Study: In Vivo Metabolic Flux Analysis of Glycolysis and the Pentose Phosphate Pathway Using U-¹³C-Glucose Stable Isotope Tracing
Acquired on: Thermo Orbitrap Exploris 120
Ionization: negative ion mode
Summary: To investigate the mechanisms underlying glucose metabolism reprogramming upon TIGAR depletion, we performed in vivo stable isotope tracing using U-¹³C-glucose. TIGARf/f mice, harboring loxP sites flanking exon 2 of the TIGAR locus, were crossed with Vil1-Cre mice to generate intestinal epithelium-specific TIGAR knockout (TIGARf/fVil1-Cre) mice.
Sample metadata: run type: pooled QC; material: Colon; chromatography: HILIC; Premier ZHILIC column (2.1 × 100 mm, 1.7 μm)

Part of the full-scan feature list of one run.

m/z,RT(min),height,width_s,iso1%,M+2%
87.0087,6.63,2.1e5,6,-,-
129.0193,6.63,1.5e5,6,-,-
112.0122,6.63,1.3e5,5,9,-
72.9931,6.63,4.7e4,7,3,-
85.0294,6.63,2.8e5,3,5,-
134.0176,6.63,1.4e5,9,4,-
116.0070,6.63,4.7e4,5,-,-
79.0175,6.63,3.4e4,15,-,-
99.0087,6.63,3.2e4,21,8,-
128.0353,6.64,1.3e5,62,-,-
134.8946,6.64,1.0e5,2,-,-
96.0091,6.64,8.4e4,7,6,-
117.9286,6.64,6.7e4,3,-,-
75.0087,6.64,4.5e4,5,-,-
98.0247,6.65,8.5e4,7,6,-
95.0250,6.65,7.5e4,5,-,-
113.0244,6.65,4.2e4,4,10,-
101.0244,6.65,3.0e4,2,-,-
74.0247,6.66,1.1e5,3,-,-
124.0073,6.66,3.4e4,5,-,-
114.0565,6.66,3.3e4,3,-,-
73.0295,6.68,1.6e5,5,-,-
130.0873,6.68,9.1e4,3,-,-
111.0199,6.68,7.7e4,9,-,-
100.9461,6.68,5.4e4,4,-,-
85.0043,6.69,1.2e5,3,-,-
108.0315,6.69,3.9e4,3,-,-
74.0247,6.70,1.1e5,3,-,-
104.0128,6.70,5.9e4,7,-,-
126.0309,6.70,4.1e4,5,-,-
101.0608,6.71,7.3e4,8,-,-
135.8947,6.71,5.3e4,3,6,-
101.0244,6.71,2.9e4,11,-,-
134.0472,6.71,3.1e5,4,-,-
136.8916,6.71,1.5e5,4,-,-
112.9856,6.71,7.8e4,15,3,-
103.0400,6.71,4.0e4,6,-,-
78.9590,6.72,2.8e5,11,-,-
82.9541,6.72,5.3e4,4,-,-
99.9258,6.73,9.0e4,3,-,-
109.0156,6.73,7.4e4,11,-,-
116.0717,6.73,6.3e4,7,-,-
92.0128,6.73,4.7e4,11,10,-
112.9993,6.73,4.4e4,6,-,-
74.0247,6.74,1.1e5,9,-,-
96.9601,6.74,5.3e4,7,-,-
84.9906,6.75,1.1e5,9,-,-
114.0561,6.75,3.9e4,76,-,-
73.0295,6.75,1.7e5,5,-,-
101.0608,6.75,7.8e4,5,-,-
92.0254,6.75,3.7e4,7,-,-
118.9269,6.76,1.4e5,6,-,-
130.0873,6.76,9.2e4,5,-,-
111.0200,6.76,8.6e4,10,-,-
82.9541,6.76,6.0e4,4,-,-
136.8916,6.77,1.6e5,11,-,-
99.9258,6.77,1.0e5,2,-,-
135.0424,6.78,1.6e5,5,-,-
84.9906,6.78,1.2e5,2,-,-
71.0138,6.78,9.5e4,9,-,-
112.9856,6.78,8.0e4,7,-,-
104.0128,6.78,6.7e4,6,-,-
96.0091,6.78,4.1e4,3,-,-
121.0156,6.78,1.2e5,11,-,-
126.0309,6.78,4.1e4,8,-,-
98.9490,6.79,1.8e5,7,-,-
85.0043,6.79,1.3e5,7,-,-
124.0074,6.79,5.6e4,10,-,-
87.0034,6.79,4.2e4,5,-,-
73.0295,6.80,1.7e5,2,-,-
99.9258,6.80,1.1e5,2,-,-
134.0472,6.82,3.1e5,13,-,-
100.9461,6.82,6.1e4,11,-,-
135.8947,6.82,5.8e4,7,7,-
87.0087,6.82,4.5e4,6,-,-
96.0090,6.82,3.9e4,2,-,-
121.0156,6.82,1.3e5,7,-,-
130.0873,6.82,9.3e4,3,-,-
101.0608,6.82,7.9e4,2,-,-
82.9541,6.82,6.8e4,2,-,-
118.9182,6.82,2.8e4,11,-,-
78.9590,6.83,2.2e5,10,-,-
109.0156,6.83,7.5e4,10,-,-
112.9992,6.84,4.5e4,3,-,-
73.0295,6.85,1.7e5,2,-,-
143.9156,6.85,3.9e4,14,-,-
101.0608,6.85,7.7e4,4,-,-
112.0153,6.85,6.7e4,9,-,-
124.0074,6.85,5.4e4,4,-,-
112.9856,6.86,8.0e4,4,-,-
119.0170,6.86,7.4e4,6,-,-
116.0717,6.86,5.9e4,6,-,-
126.0309,6.86,4.0e4,8,-,-
96.0091,6.86,3.6e4,2,-,-
135.8947,6.87,5.4e4,7,-,-
98.0248,6.87,5.2e4,5,-,-
106.0285,6.88,2.8e4,3,-,-
84.9906,6.88,1.2e5,7,-,-
145.0268,6.88,9.5e4,6,-,-
113.9366,6.88,5.6e4,2,-,-
